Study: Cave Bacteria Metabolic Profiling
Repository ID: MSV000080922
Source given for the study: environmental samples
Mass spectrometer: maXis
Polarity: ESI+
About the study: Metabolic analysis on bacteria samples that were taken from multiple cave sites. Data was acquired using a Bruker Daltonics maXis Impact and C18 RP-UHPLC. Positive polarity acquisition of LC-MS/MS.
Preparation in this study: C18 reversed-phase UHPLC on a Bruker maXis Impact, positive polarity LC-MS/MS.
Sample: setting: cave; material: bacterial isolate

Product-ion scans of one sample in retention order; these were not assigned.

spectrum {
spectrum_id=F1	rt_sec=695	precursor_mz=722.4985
1. 439.199[68]
2. 440.220[47]
3. 463.725[24]
4. 495.267[292]
5. 496.271[152]
6. 497.263[38]
7. 551.326[482]
8. 551.436[27]
9. 552.332[185]
10. 591.221[21]
11. 607.388[439]
12. 608.394[175]
13. 609.397[38]
14. 622.019[24]
15. 663.451[308]
16. 663.524[39]
17. 664.458[128]
18. 665.461[34]
19. 685.435[999]
20. 685.599[23]
21. 686.434[57]
22. 686.983[22]
}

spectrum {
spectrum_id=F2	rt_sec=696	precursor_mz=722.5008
1. 127.969[38]
2. 177.115[28]
3. 218.172[32]
4. 357.195[32]
5. 440.209[38]
6. 495.266[184]
7. 496.267[56]
8. 518.032[27]
9. 551.328[183]
10. 552.331[40]
11. 553.317[27]
12. 607.393[221]
13. 608.388[72]
14. 663.452[71]
15. 664.457[60]
16. 665.462[39]
17. 685.437[999]
18. 685.524[34]
19. 685.584[29]
20. 686.443[136]
21. 719.599[33]
22. 720.494[31]
}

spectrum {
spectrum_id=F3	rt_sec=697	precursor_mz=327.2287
1. 115.966[169]
2. 118.971[91]
3. 192.875[93]
4. 202.870[76]
5. 208.131[75]
6. 210.885[99]
7. 215.888[498]
8. 217.885[76]
9. 220.870[86]
10. 221.874[79]
11. 228.891[73]
12. 230.868[159]
13. 233.904[308]
14. 236.900[85]
15. 238.879[131]
16. 240.871[72]
17. 243.882[182]
18. 245.881[75]
19. 261.894[74]
20. 263.887[103]
21. 325.214[117]
22. 327.230[999]
}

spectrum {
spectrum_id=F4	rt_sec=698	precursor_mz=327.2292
1. 115.966[205]
2. 117.962[205]
3. 118.970[152]
4. 194.872[115]
5. 202.872[111]
6. 203.866[116]
7. 210.884[315]
8. 212.875[110]
9. 215.891[230]
10. 217.881[100]
11. 217.885[163]
12. 218.881[182]
13. 220.870[105]
14. 230.872[130]
15. 231.866[133]
16. 232.863[123]
17. 233.899[475]
18. 235.895[218]
19. 238.879[182]
20. 243.885[212]
21. 325.213[124]
22. 327.226[999]
}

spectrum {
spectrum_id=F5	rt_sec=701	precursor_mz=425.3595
1. 94.858[140]
2. 98.973[159]
3. 118.983[167]
4. 140.987[258]
5. 153.019[186]
6. 158.983[157]
7. 172.986[217]
8. 174.986[419]
9. 185.006[200]
10. 186.981[215]
11. 187.008[147]
12. 209.082[159]
13. 211.078[157]
14. 216.060[147]
15. 229.035[161]
16. 255.077[159]
17. 269.113[151]
18. 281.090[167]
19. 359.205[190]
20. 377.228[202]
21. 423.230[202]
22. 425.358[999]
}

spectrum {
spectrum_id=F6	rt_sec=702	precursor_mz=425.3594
1. 115.967[98]
2. 128.003[100]
3. 152.998[104]
4. 153.023[103]
5. 157.011[150]
6. 158.993[156]
7. 165.035[117]
8. 174.989[166]
9. 176.985[130]
10. 179.019[98]
11. 185.015[189]
12. 189.009[226]
13. 199.023[104]
14. 205.029[96]
15. 225.093[121]
16. 267.209[100]
17. 271.106[116]
18. 341.185[122]
19. 359.198[113]
20. 377.225[98]
21. 422.238[103]
22. 425.359[999]
}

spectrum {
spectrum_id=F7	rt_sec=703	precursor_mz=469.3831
1. 109.103[118]
2. 117.962[71]
3. 138.969[60]
4. 140.989[64]
5. 165.015[65]
6. 167.007[69]
7. 167.033[79]
8. 171.036[63]
9. 172.986[70]
10. 189.006[68]
11. 191.042[65]
12. 197.070[64]
13. 199.025[142]
14. 203.018[64]
15. 211.974[69]
16. 227.035[63]
17. 262.116[79]
18. 269.257[65]
19. 322.233[61]
20. 355.123[60]
21. 467.547[72]
22. 469.386[999]
}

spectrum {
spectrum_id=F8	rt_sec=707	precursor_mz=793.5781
1. 132.106[83]
2. 135.113[78]
3. 158.957[88]
4. 159.063[84]
5. 173.119[80]
6. 237.226[109]
7. 252.130[81]
8. 257.101[88]
9. 287.222[90]
10. 291.241[90]
11. 339.284[80]
12. 340.280[113]
13. 389.229[83]
14. 428.161[88]
15. 476.381[113]
16. 511.319[162]
17. 523.329[133]
18. 589.476[80]
19. 631.078[84]
20. 685.587[96]
21. 704.526[78]
22. 793.575[999]
}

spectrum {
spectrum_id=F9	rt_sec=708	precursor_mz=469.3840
1. 140.066[128]
2. 143.001[91]
3. 167.964[89]
4. 173.994[80]
5. 189.004[134]
6. 189.031[74]
7. 191.996[91]
8. 199.043[103]
9. 199.074[77]
10. 203.021[80]
11. 205.016[98]
12. 227.057[89]
13. 233.017[78]
14. 269.098[88]
15. 283.103[81]
16. 284.131[103]
17. 325.147[88]
18. 337.149[81]
19. 339.180[109]
20. 339.223[81]
21. 357.161[80]
22. 469.386[999]
}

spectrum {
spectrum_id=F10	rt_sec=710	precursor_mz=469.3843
1. 91.056[93]
2. 92.948[74]
3. 95.085[76]
4. 127.042[72]
5. 132.995[75]
6. 137.138[82]
7. 151.999[76]
8. 160.978[83]
9. 167.043[83]
10. 185.011[90]
11. 187.004[71]
12. 191.007[83]
13. 199.052[82]
14. 201.020[88]
15. 201.052[70]
16. 209.087[112]
17. 249.034[133]
18. 255.201[76]
19. 272.998[71]
20. 341.194[121]
21. 415.233[166]
22. 469.382[999]
}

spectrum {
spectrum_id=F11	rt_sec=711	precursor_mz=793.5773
1. 85.029[65]
2. 95.085[69]
3. 115.042[65]
4. 185.037[67]
5. 291.230[57]
6. 311.281[60]
7. 324.979[62]
8. 328.299[65]
9. 339.286[83]
10. 341.302[62]
11. 476.351[75]
12. 497.315[98]
13. 511.324[110]
14. 523.266[60]
15. 523.330[60]
16. 525.314[57]
17. 551.361[61]
18. 563.488[83]
19. 607.371[93]
20. 621.473[67]
21. 755.393[66]
22. 793.578[999]
}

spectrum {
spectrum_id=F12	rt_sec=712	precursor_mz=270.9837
1. 107.050[162]
2. 109.062[151]
3. 113.104[132]
4. 115.964[999]
5. 116.972[240]
6. 117.959[572]
7. 118.970[142]
8. 119.957[257]
9. 123.079[145]
10. 133.101[138]
11. 133.975[300]
12. 135.966[121]
13. 143.002[128]
14. 150.106[140]
15. 183.069[140]
16. 186.216[123]
17. 187.092[202]
18. 189.123[128]
19. 211.963[119]
20. 245.101[138]
21. 254.253[155]
22. 269.192[208]
}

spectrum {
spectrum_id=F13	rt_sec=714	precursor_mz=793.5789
1. 97.066[37]
2. 108.089[59]
3. 109.031[40]
4. 113.099[41]
5. 123.112[49]
6. 139.154[45]
7. 165.086[39]
8. 173.111[43]
9. 174.994[41]
10. 247.206[44]
11. 261.232[56]
12. 279.274[41]
13. 339.271[45]
14. 408.871[42]
15. 497.302[60]
16. 511.320[209]
17. 512.330[82]
18. 523.324[87]
19. 524.345[39]
20. 632.508[42]
21. 633.918[41]
22. 793.578[999]
}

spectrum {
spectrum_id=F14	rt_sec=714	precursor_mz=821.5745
1. 97.029[80]
2. 116.973[75]
3. 121.102[62]
4. 185.041[74]
5. 210.147[75]
6. 248.248[89]
7. 303.121[61]
8. 315.164[69]
9. 340.306[78]
10. 353.318[67]
11. 356.335[68]
12. 523.312[104]
13. 523.377[64]
14. 537.304[133]
15. 539.323[128]
16. 540.337[102]
17. 607.279[69]
18. 646.566[103]
19. 802.944[67]
20. 819.481[72]
21. 819.597[617]
22. 821.577[999]
}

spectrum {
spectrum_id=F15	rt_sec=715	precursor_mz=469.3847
1. 131.000[96]
2. 146.018[99]
3. 160.980[118]
4. 166.166[97]
5. 174.989[126]
6. 177.989[97]
7. 187.013[154]
8. 189.012[150]
9. 199.023[287]
10. 201.016[96]
11. 203.960[106]
12. 215.034[99]
13. 231.017[175]
14. 288.082[111]
15. 337.164[96]
16. 341.161[112]
17. 349.227[99]
18. 353.179[105]
19. 383.221[102]
20. 387.107[120]
21. 415.217[105]
22. 469.388[999]
}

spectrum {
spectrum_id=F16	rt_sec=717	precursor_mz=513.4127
1. 88.073[94]
2. 122.091[88]
3. 139.088[63]
4. 141.126[66]
5. 171.031[68]
6. 181.030[66]
7. 201.117[59]
8. 213.035[60]
9. 222.990[84]
10. 228.235[74]
11. 229.243[69]
12. 256.262[167]
13. 258.278[83]
14. 283.260[219]
15. 328.245[83]
16. 369.268[76]
17. 409.173[61]
18. 467.379[65]
19. 469.233[75]
20. 470.237[71]
21. 511.398[70]
22. 513.408[999]
}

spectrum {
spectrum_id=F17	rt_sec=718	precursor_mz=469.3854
1. 97.033[86]
2. 140.075[83]
3. 173.049[74]
4. 180.005[92]
5. 187.025[108]
6. 196.061[86]
7. 205.009[98]
8. 214.031[93]
9. 225.043[89]
10. 235.088[74]
11. 241.047[76]
12. 243.079[90]
13. 286.071[81]
14. 297.133[89]
15. 301.111[76]
16. 341.183[121]
17. 348.280[82]
18. 380.223[74]
19. 384.202[74]
20. 411.214[86]
21. 467.534[79]
22. 469.386[999]
}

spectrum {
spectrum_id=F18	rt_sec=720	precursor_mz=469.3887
1. 116.986[112]
2. 129.028[80]
3. 130.961[102]
4. 134.986[88]
5. 145.035[101]
6. 171.015[89]
7. 171.059[110]
8. 189.008[85]
9. 193.990[82]
10. 225.120[111]
11. 226.064[98]
12. 247.196[82]
13. 256.976[86]
14. 291.972[91]
15. 295.129[89]
16. 339.197[91]
17. 368.263[96]
18. 397.207[86]
19. 445.250[108]
20. 466.549[118]
21. 467.272[137]
22. 469.385[999]
}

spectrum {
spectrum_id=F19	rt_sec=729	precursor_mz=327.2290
1. 117.959[91]
2. 124.960[58]
3. 126.969[99]
4. 144.994[83]
5. 157.104[61]
6. 192.870[119]
7. 202.866[76]
8. 215.889[224]
9. 217.892[62]
10. 220.869[105]
11. 222.868[106]
12. 228.894[94]
13. 233.898[215]
14. 238.877[103]
15. 243.885[240]
16. 244.886[74]
17. 245.027[73]
18. 256.897[70]
19. 263.896[87]
20. 264.891[62]
21. 325.207[100]
22. 327.230[999]
}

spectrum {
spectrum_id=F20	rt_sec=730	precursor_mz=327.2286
1. 84.948[87]
2. 115.965[176]
3. 117.959[118]
4. 118.967[73]
5. 179.088[79]
6. 192.872[94]
7. 202.859[79]
8. 210.881[104]
9. 212.883[116]
10. 215.889[122]
11. 217.888[108]
12. 220.873[190]
13. 228.892[71]
14. 230.867[114]
15. 232.859[109]
16. 233.901[241]
17. 235.897[74]
18. 243.884[162]
19. 254.912[101]
20. 261.896[90]
21. 325.215[259]
22. 327.229[999]
}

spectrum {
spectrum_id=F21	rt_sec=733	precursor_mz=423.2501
1. 117.958[594]
2. 133.056[364]
3. 136.994[318]
4. 170.994[437]
5. 171.038[341]
6. 173.014[447]
7. 174.990[525]
8. 181.046[400]
9. 184.051[336]
10. 184.986[470]
11. 185.009[999]
12. 187.020[336]
13. 187.046[336]
14. 196.066[331]
15. 199.029[373]
16. 205.029[400]
17. 223.105[460]
18. 237.109[428]
19. 295.108[354]
20. 321.142[400]
21. 341.196[410]
22. 421.235[608]
}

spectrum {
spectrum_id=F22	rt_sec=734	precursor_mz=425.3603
1. 98.973[164]
2. 116.972[240]
3. 117.955[154]
4. 132.995[169]
5. 134.002[146]
6. 147.006[158]
7. 155.027[160]
8. 158.991[263]
9. 172.970[146]
10. 172.993[344]
11. 173.009[373]
12. 174.987[154]
13. 175.008[303]
14. 176.990[192]
15. 177.010[196]
16. 181.048[162]
17. 184.985[247]
18. 185.010[162]
19. 189.004[226]
20. 244.115[152]
21. 341.198[150]
22. 425.362[999]
}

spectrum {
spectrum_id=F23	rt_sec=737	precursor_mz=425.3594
1. 115.963[173]
2. 118.969[123]
3. 133.001[199]
4. 143.001[118]
5. 157.014[128]
6. 158.996[171]
7. 160.982[168]
8. 173.004[148]
9. 173.008[227]
10. 174.989[154]
11. 185.012[280]
12. 186.006[124]
13. 187.006[202]
14. 188.010[199]
15. 188.981[126]
16. 190.995[136]
17. 197.047[124]
18. 199.018[232]
19. 213.041[184]
20. 337.158[191]
21. 423.260[124]
22. 425.359[999]
}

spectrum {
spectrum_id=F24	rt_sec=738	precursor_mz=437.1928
1. 118.973[78]
2. 150.035[98]
3. 158.998[80]
4. 167.033[75]
5. 168.054[85]
6. 174.989[78]
7. 181.052[74]
8. 184.886[88]
9. 188.078[91]
10. 188.994[79]
11. 191.017[79]
12. 202.987[75]
13. 270.272[87]
14. 285.231[75]
15. 286.105[75]
16. 297.020[78]
17. 302.132[84]
18. 349.152[74]
19. 349.227[89]
20. 371.177[83]
21. 372.119[96]
22. 437.190[999]
}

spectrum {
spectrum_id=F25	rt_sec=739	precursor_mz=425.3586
1. 84.969[135]
2. 116.976[134]
3. 140.982[137]
4. 146.988[141]
5. 155.010[170]
6. 156.983[168]
7. 157.015[137]
8. 158.015[147]
9. 167.012[143]
10. 169.008[137]
11. 174.991[225]
12. 179.003[221]
13. 181.049[184]
14. 185.014[298]
15. 187.005[192]
16. 199.026[149]
17. 202.959[170]
18. 203.020[172]
19. 229.050[137]
20. 239.051[165]
21. 341.200[217]
22. 425.359[999]
}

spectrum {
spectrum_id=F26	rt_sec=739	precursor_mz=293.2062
1. 74.937[107]
2. 76.937[110]
3. 98.966[91]
4. 109.069[115]
5. 115.964[999]
6. 117.960[910]
7. 118.968[230]
8. 119.954[100]
9. 126.972[180]
10. 129.076[144]
11. 133.099[96]
12. 133.972[168]
13. 190.131[124]
14. 211.939[221]
15. 212.113[96]
16. 229.958[224]
17. 239.128[97]
18. 245.889[97]
19. 247.093[93]
20. 247.969[240]
21. 251.096[91]
22. 264.183[93]
}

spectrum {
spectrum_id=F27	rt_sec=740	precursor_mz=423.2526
1. 116.978[520]
2. 141.019[360]
3. 145.104[338]
4. 158.996[684]
5. 163.011[338]
6. 167.033[410]
7. 173.005[935]
8. 174.990[999]
9. 176.999[370]
10. 185.006[524]
11. 187.024[388]
12. 189.002[561]
13. 195.068[529]
14. 239.066[438]
15. 281.107[415]
16. 311.137[324]
17. 321.140[479]
18. 322.151[410]
19. 341.203[420]
20. 343.198[643]
21. 361.202[379]
22. 421.231[502]
}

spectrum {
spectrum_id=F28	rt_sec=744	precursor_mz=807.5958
1. 97.025[36]
2. 117.957[42]
3. 144.117[40]
4. 175.052[37]
5. 185.040[43]
6. 242.076[36]
7. 325.273[39]
8. 340.291[40]
9. 342.304[70]
10. 369.295[49]
11. 417.193[38]
12. 487.369[40]
13. 523.325[101]
14. 525.333[171]
15. 526.348[36]
16. 527.347[36]
17. 528.344[36]
18. 529.313[38]
19. 566.147[36]
20. 645.521[61]
21. 711.211[41]
22. 807.588[999]
}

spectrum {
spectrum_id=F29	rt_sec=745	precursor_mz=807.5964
1. 81.034[80]
2. 85.035[73]
3. 97.102[55]
4. 115.040[61]
5. 243.153[52]
6. 247.253[51]
7. 265.263[61]
8. 267.274[48]
9. 341.300[93]
10. 342.304[53]
11. 367.311[51]
12. 503.357[52]
13. 518.349[46]
14. 523.328[56]
15. 525.339[262]
16. 525.412[68]
17. 526.356[80]
18. 534.351[53]
19. 553.234[47]
20. 568.216[62]
21. 696.844[65]
22. 807.592[999]
}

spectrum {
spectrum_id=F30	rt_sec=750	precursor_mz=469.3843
1. 128.153[80]
2. 155.006[80]
3. 167.079[81]
4. 173.009[89]
5. 177.130[77]
6. 187.004[87]
7. 188.967[81]
8. 199.024[77]
9. 209.116[77]
10. 215.035[206]
11. 221.085[142]
12. 269.155[78]
13. 299.118[100]
14. 301.165[81]
15. 301.215[81]
16. 340.197[84]
17. 343.072[80]
18. 353.238[77]
19. 421.336[96]
20. 422.268[85]
21. 466.526[92]
22. 469.384[999]
}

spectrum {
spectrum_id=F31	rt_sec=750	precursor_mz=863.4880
1. 113.091[61]
2. 158.090[58]
3. 182.980[60]
4. 189.077[55]
5. 200.227[63]
6. 231.100[54]
7. 270.998[58]
8. 282.939[70]
9. 294.077[57]
10. 300.202[55]
11. 327.237[68]
12. 329.026[119]
13. 525.382[73]
14. 528.316[62]
15. 581.229[101]
16. 581.349[74]
17. 582.225[59]
18. 609.258[131]
19. 610.278[88]
20. 763.159[61]
21. 808.608[55]
22. 863.493[999]
}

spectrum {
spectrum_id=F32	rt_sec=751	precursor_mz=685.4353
1. 118.065[101]
2. 218.083[107]
3. 229.155[107]
4. 255.090[161]
5. 264.910[145]
6. 322.240[109]
7. 337.105[121]
8. 343.229[153]
9. 349.189[105]
10. 351.254[105]
11. 383.217[98]
12. 386.164[103]
13. 389.248[119]
14. 429.103[145]
15. 509.157[107]
16. 589.795[117]
17. 615.495[121]
18. 617.519[111]
19. 629.436[138]
20. 630.382[126]
21. 683.548[105]
22. 685.435[999]
}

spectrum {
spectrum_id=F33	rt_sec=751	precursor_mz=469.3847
1. 170.995[80]
2. 171.012[67]
3. 173.986[69]
4. 174.982[73]
5. 179.016[64]
6. 182.985[62]
7. 185.015[71]
8. 197.053[76]
9. 214.249[67]
10. 253.103[72]
11. 295.268[67]
12. 301.141[67]
13. 304.850[71]
14. 311.150[64]
15. 337.156[68]
16. 339.145[62]
17. 341.175[70]
18. 349.115[66]
19. 375.255[64]
20. 425.147[62]
21. 466.294[62]
22. 469.383[999]
}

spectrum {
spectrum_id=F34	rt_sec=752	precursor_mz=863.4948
1. 173.143[61]
2. 287.003[56]
3. 288.980[60]
4. 299.202[57]
5. 308.114[49]
6. 373.212[54]
7. 374.989[58]
8. 399.083[68]
9. 417.201[51]
10. 454.982[53]
11. 466.996[59]
12. 467.305[57]
13. 493.310[70]
14. 494.269[54]
15. 534.410[74]
16. 581.227[183]
17. 585.189[53]
18. 609.266[133]
19. 610.262[73]
20. 817.376[50]
21. 860.932[62]
22. 863.491[999]
}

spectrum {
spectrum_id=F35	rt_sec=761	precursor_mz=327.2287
1. 115.963[121]
2. 116.969[166]
3. 117.958[84]
4. 127.069[88]
5. 185.872[110]
6. 192.873[172]
7. 204.861[91]
8. 210.889[133]
9. 215.893[262]
10. 218.886[129]
11. 223.863[116]
12. 228.894[169]
13. 230.866[156]
14. 231.859[102]
15. 232.864[94]
16. 233.899[291]
17. 235.897[159]
18. 243.885[199]
19. 245.880[144]
20. 261.895[109]
21. 325.214[274]
22. 327.229[999]
}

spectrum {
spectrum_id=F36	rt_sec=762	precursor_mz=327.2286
1. 115.962[180]
2. 117.961[198]
3. 184.991[133]
4. 192.870[200]
5. 215.889[356]
6. 216.892[108]
7. 217.886[143]
8. 230.893[117]
9. 232.864[144]
10. 233.902[205]
11. 234.891[97]
12. 235.896[195]
13. 240.869[138]
14. 243.889[102]
15. 245.882[122]
16. 261.900[95]
17. 262.894[100]
18. 263.892[182]
19. 271.175[98]
20. 325.173[99]
21. 325.214[205]
22. 327.228[999]
}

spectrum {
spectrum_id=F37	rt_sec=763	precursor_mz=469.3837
1. 109.098[79]
2. 147.017[55]
3. 155.018[57]
4. 160.997[70]
5. 174.979[57]
6. 179.009[58]
7. 183.055[66]
8. 187.005[83]
9. 199.001[60]
10. 207.069[56]
11. 209.076[55]
12. 242.274[60]
13. 301.135[56]
14. 301.179[65]
15. 323.111[61]
16. 340.181[75]
17. 421.210[63]
18. 437.241[55]
19. 439.158[57]
20. 466.537[77]
21. 467.375[60]
22. 469.386[999]
}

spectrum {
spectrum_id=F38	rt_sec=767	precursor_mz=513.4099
1. 139.117[139]
2. 139.997[172]
3. 171.824[163]
4. 181.949[174]
5. 187.087[148]
6. 187.111[124]
7. 189.025[135]
8. 242.939[122]
9. 264.089[122]
10. 266.118[137]
11. 283.267[174]
12. 293.165[161]
13. 309.138[155]
14. 331.146[124]
15. 343.215[313]
16. 443.149[133]
17. 445.262[122]
18. 465.211[137]
19. 483.733[159]
20. 498.144[124]
21. 510.347[137]
22. 513.409[999]
}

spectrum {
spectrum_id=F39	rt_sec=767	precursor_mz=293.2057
1. 84.062[96]
2. 97.067[104]
3. 98.960[92]
4. 114.099[156]
5. 115.963[999]
6. 116.974[92]
7. 117.960[403]
8. 119.954[182]
9. 125.956[100]
10. 126.963[99]
11. 133.973[88]
12. 138.092[107]
13. 140.105[104]
14. 152.077[96]
15. 194.126[97]
16. 196.167[86]
17. 211.945[92]
18. 220.108[94]
19. 227.156[84]
20. 247.975[92]
21. 250.152[120]
22. 291.245[102]
}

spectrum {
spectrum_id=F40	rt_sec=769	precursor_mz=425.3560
1. 116.973[131]
2. 131.006[134]
3. 156.980[108]
4. 158.996[188]
5. 160.986[137]
6. 170.996[105]
7. 173.014[111]
8. 174.007[108]
9. 174.993[166]
10. 175.006[166]
11. 176.982[115]
12. 185.012[266]
13. 189.005[125]
14. 195.070[183]
15. 199.023[137]
16. 201.052[105]
17. 219.030[169]
18. 243.060[103]
19. 359.210[128]
20. 383.155[169]
21. 404.978[122]
22. 425.362[999]
}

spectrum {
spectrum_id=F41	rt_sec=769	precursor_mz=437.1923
1. 100.959[150]
2. 135.118[176]
3. 136.996[181]
4. 156.972[128]
5. 158.992[215]
6. 160.803[141]
7. 162.063[139]
8. 168.041[168]
9. 181.164[150]
10. 189.005[194]
11. 197.070[218]
12. 203.021[141]
13. 203.047[137]
14. 229.041[139]
15. 240.073[133]
16. 267.108[150]
17. 269.312[133]
18. 301.202[161]
19. 303.120[170]
20. 333.130[144]
21. 391.285[133]
22. 437.192[999]
}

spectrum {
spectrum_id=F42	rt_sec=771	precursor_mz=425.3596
1. 100.110[104]
2. 118.965[131]
3. 126.977[97]
4. 153.001[112]
5. 153.023[97]
6. 161.028[98]
7. 161.995[97]
8. 173.015[170]
9. 174.989[205]
10. 176.986[108]
11. 177.012[115]
12. 181.116[95]
13. 189.010[112]
14. 191.003[93]
15. 199.031[149]
16. 201.024[107]
17. 213.041[183]
18. 237.119[97]
19. 357.196[97]
20. 379.974[105]
21. 397.326[105]
22. 425.359[999]
}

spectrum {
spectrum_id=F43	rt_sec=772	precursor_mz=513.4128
1. 102.086[93]
2. 137.136[99]
3. 170.008[92]
4. 174.033[75]
5. 181.102[130]
6. 256.262[221]
7. 257.255[81]
8. 284.260[130]
9. 285.278[88]
10. 305.165[106]
11. 317.166[83]
12. 327.179[85]
13. 328.217[105]
14. 339.266[115]
15. 343.216[89]
16. 375.220[82]
17. 377.260[92]
18. 465.271[88]
19. 510.338[82]
20. 510.437[79]
21. 511.168[76]
22. 513.408[999]
}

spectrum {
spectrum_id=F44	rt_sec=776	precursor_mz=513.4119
1. 172.124[102]
2. 181.957[95]
3. 183.050[83]
4. 184.888[81]
5. 189.008[95]
6. 215.044[92]
7. 215.111[104]
8. 256.261[107]
9. 257.261[85]
10. 274.269[90]
11. 277.079[88]
12. 280.068[93]
13. 283.264[246]
14. 308.806[97]
15. 317.788[92]
16. 327.168[85]
17. 335.297[97]
18. 343.003[99]
19. 430.117[87]
20. 457.819[125]
21. 510.993[109]
22. 513.413[999]
}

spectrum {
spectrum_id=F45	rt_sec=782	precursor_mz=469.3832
1. 131.004[142]
2. 153.018[118]
3. 156.042[105]
4. 167.987[105]
5. 171.002[175]
6. 172.999[109]
7. 180.912[97]
8. 186.013[142]
9. 198.994[191]
10. 234.062[101]
11. 257.110[105]
12. 268.083[97]
13. 290.946[112]
14. 335.123[97]
15. 339.185[145]
16. 340.321[125]
17. 342.966[97]
18. 359.192[105]
19. 427.166[109]
20. 466.530[228]
21. 467.532[156]
22. 469.385[999]
}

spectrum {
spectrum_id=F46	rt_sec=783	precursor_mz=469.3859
1. 95.089[88]
2. 104.968[69]
3. 130.162[86]
4. 169.019[71]
5. 181.028[65]
6. 188.010[68]
7. 193.055[66]
8. 199.025[118]
9. 201.072[88]
10. 202.004[66]
11. 229.122[71]
12. 233.141[70]
13. 240.110[75]
14. 255.070[66]
15. 281.190[64]
16. 301.204[64]
17. 317.214[65]
18. 341.167[76]
19. 349.320[70]
20. 466.540[209]
21. 467.247[64]
22. 469.385[999]
}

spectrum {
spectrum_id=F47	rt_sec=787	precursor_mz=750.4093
1. 121.065[32]
2. 161.074[30]
3. 161.103[31]
4. 215.990[36]
5. 247.206[39]
6. 291.228[45]
7. 321.242[28]
8. 340.204[29]
9. 343.222[47]
10. 345.234[29]
11. 373.230[54]
12. 505.196[28]
13. 652.388[30]
14. 693.368[41]
15. 694.355[28]
16. 709.380[999]
17. 709.524[31]
18. 710.030[29]
19. 710.385[443]
20. 711.379[564]
21. 712.382[178]
22. 713.386[32]
}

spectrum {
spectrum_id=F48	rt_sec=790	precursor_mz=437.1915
1. 95.089[161]
2. 119.087[128]
3. 121.034[116]
4. 124.091[151]
5. 131.006[128]
6. 145.004[149]
7. 166.055[178]
8. 185.010[147]
9. 185.032[134]
10. 187.024[134]
11. 189.007[219]
12. 194.023[132]
13. 197.020[126]
14. 203.024[108]
15. 321.149[114]
16. 325.215[151]
17. 327.220[161]
18. 334.984[112]
19. 357.146[126]
20. 370.250[112]
21. 435.316[192]
22. 437.190[999]
}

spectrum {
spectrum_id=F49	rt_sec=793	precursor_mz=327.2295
1. 87.976[70]
2. 98.979[81]
3. 100.963[88]
4. 111.081[70]
5. 115.966[109]
6. 118.971[77]
7. 128.964[118]
8. 194.869[113]
9. 210.880[88]
10. 220.870[114]
11. 222.863[83]
12. 233.902[219]
13. 243.887[74]
14. 246.909[69]
15. 251.908[80]
16. 256.886[82]
17. 261.889[74]
18. 263.896[76]
19. 265.189[74]
20. 281.190[71]
21. 325.217[80]
22. 327.229[999]
}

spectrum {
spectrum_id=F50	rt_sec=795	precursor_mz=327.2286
1. 115.965[122]
2. 119.956[131]
3. 128.960[102]
4. 135.162[78]
5. 192.870[180]
6. 194.869[108]
7. 196.869[75]
8. 210.883[141]
9. 212.886[116]
10. 215.887[115]
11. 216.891[107]
12. 217.885[210]
13. 220.874[200]
14. 233.901[263]
15. 238.878[123]
16. 240.873[100]
17. 243.879[148]
18. 249.869[81]
19. 251.914[144]
20. 263.892[169]
21. 325.217[139]
22. 327.229[999]
}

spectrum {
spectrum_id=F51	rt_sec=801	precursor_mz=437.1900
1. 98.971[100]
2. 140.065[105]
3. 141.020[111]
4. 146.992[123]
5. 148.992[104]
6. 149.024[137]
7. 169.061[102]
8. 181.946[142]
9. 191.069[111]
10. 198.137[107]
11. 212.965[102]
12. 224.077[109]
13. 255.086[125]
14. 313.168[107]
15. 325.208[123]
16. 327.230[126]
17. 327.269[104]
18. 331.197[105]
19. 373.132[107]
20. 394.227[98]
21. 435.332[177]
22. 437.194[999]
}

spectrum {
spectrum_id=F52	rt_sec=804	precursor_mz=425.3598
1. 115.965[201]
2. 156.952[138]
3. 158.994[245]
4. 169.036[222]
5. 173.017[189]
6. 174.987[440]
7. 176.992[212]
8. 181.055[214]
9. 182.027[160]
10. 185.014[144]
11. 187.005[154]
12. 189.002[164]
13. 191.003[177]
14. 199.030[259]
15. 203.021[165]
16. 215.067[167]
17. 245.035[136]
18. 345.252[136]
19. 349.665[152]
20. 359.213[193]
21. 381.156[193]
22. 425.358[999]
}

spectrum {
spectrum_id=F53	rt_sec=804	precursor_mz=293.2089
1. 74.938[93]
2. 76.932[84]
3. 98.962[85]
4. 109.104[106]
5. 115.964[999]
6. 117.962[381]
7. 117.992[92]
8. 120.967[111]
9. 123.085[106]
10. 125.949[93]
11. 133.976[82]
12. 158.962[108]
13. 159.121[82]
14. 191.146[87]
15. 194.123[88]
16. 209.108[90]
17. 211.995[93]
18. 215.185[90]
19. 229.955[387]
20. 247.963[129]
21. 274.238[88]
22. 275.216[98]
}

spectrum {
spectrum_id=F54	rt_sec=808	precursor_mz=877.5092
1. 126.973[108]
2. 233.081[93]
3. 260.025[93]
4. 305.222[95]
5. 313.209[102]
6. 332.091[113]
7. 465.117[104]
8. 466.958[111]
9. 473.147[93]
10. 507.316[124]
11. 588.291[117]
12. 595.236[98]
13. 597.251[167]
14. 605.165[97]
15. 610.266[91]
16. 611.195[91]
17. 611.263[97]
18. 709.516[98]
19. 720.140[91]
20. 744.485[93]
21. 873.455[91]
22. 877.507[999]
}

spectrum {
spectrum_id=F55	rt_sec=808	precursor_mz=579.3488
1. 117.055[110]
2. 133.095[155]
3. 138.131[119]
4. 218.081[112]
5. 255.055[132]
6. 263.086[112]
7. 283.117[127]
8. 293.204[110]
9. 304.834[142]
10. 327.228[108]
11. 336.960[125]
12. 339.215[114]
13. 339.284[114]
14. 343.220[164]
15. 373.219[136]
16. 373.246[142]
17. 389.328[138]
18. 454.140[110]
19. 533.350[127]
20. 538.352[108]
21. 577.217[214]
22. 579.349[999]
}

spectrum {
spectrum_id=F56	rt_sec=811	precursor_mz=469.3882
1. 140.065[97]
2. 146.003[80]
3. 185.013[80]
4. 190.174[82]
5. 199.039[106]
6. 203.018[81]
7. 211.029[97]
8. 215.035[82]
9. 217.037[119]
10. 219.021[81]
11. 238.130[84]
12. 268.077[91]
13. 291.024[108]
14. 301.196[156]
15. 339.176[158]
16. 355.256[102]
17. 357.202[82]
18. 360.142[122]
19. 421.238[134]
20. 467.245[243]
21. 467.537[141]
22. 469.385[999]
}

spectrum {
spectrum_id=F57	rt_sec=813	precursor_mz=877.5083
1. 182.974[61]
2. 259.093[73]
3. 356.054[81]
4. 373.190[83]
5. 429.153[75]
6. 441.316[67]
7. 448.165[72]
8. 456.065[87]
9. 481.053[89]
10. 493.209[78]
11. 595.228[101]
12. 595.671[89]
13. 596.246[94]
14. 603.502[125]
15. 604.582[62]
16. 609.281[101]
17. 708.325[64]
18. 708.457[112]
19. 729.859[105]
20. 762.127[83]
21. 873.695[66]
22. 877.506[999]
}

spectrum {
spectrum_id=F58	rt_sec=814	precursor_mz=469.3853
1. 86.092[72]
2. 160.992[76]
3. 171.008[67]
4. 171.052[78]
5. 189.001[80]
6. 199.028[121]
7. 199.056[78]
8. 202.001[70]
9. 208.999[78]
10. 213.041[64]
11. 283.077[65]
12. 287.155[72]
13. 315.197[65]
14. 343.217[71]
15. 355.065[76]
16. 377.033[66]
17. 387.252[64]
18. 401.338[69]
19. 430.167[67]
20. 464.903[86]
21. 467.538[67]
22. 469.386[999]
}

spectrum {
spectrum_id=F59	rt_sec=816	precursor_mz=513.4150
1. 102.095[275]
2. 115.963[81]
3. 123.119[80]
4. 136.074[143]
5. 186.997[110]
6. 209.085[87]
7. 256.262[243]
8. 283.275[165]
9. 311.207[84]
10. 327.090[86]
11. 343.215[124]
12. 344.215[103]
13. 349.197[99]
14. 351.254[116]
15. 374.232[92]
16. 378.303[84]
17. 381.282[94]
18. 421.831[81]
19. 467.349[87]
20. 471.251[122]
21. 475.298[86]
22. 513.412[999]
}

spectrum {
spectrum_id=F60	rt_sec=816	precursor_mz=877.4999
1. 133.981[97]
2. 296.952[119]
3. 297.109[75]
4. 331.074[87]
5. 369.181[73]
6. 430.164[88]
7. 483.166[75]
8. 500.089[88]
9. 590.801[63]
10. 595.260[168]
11. 596.240[102]
12. 597.258[75]
13. 604.509[70]
14. 609.241[85]
15. 609.273[170]
16. 610.259[158]
17. 610.300[73]
18. 611.209[65]
19. 812.464[71]
20. 848.249[92]
21. 874.495[66]
22. 877.509[999]
}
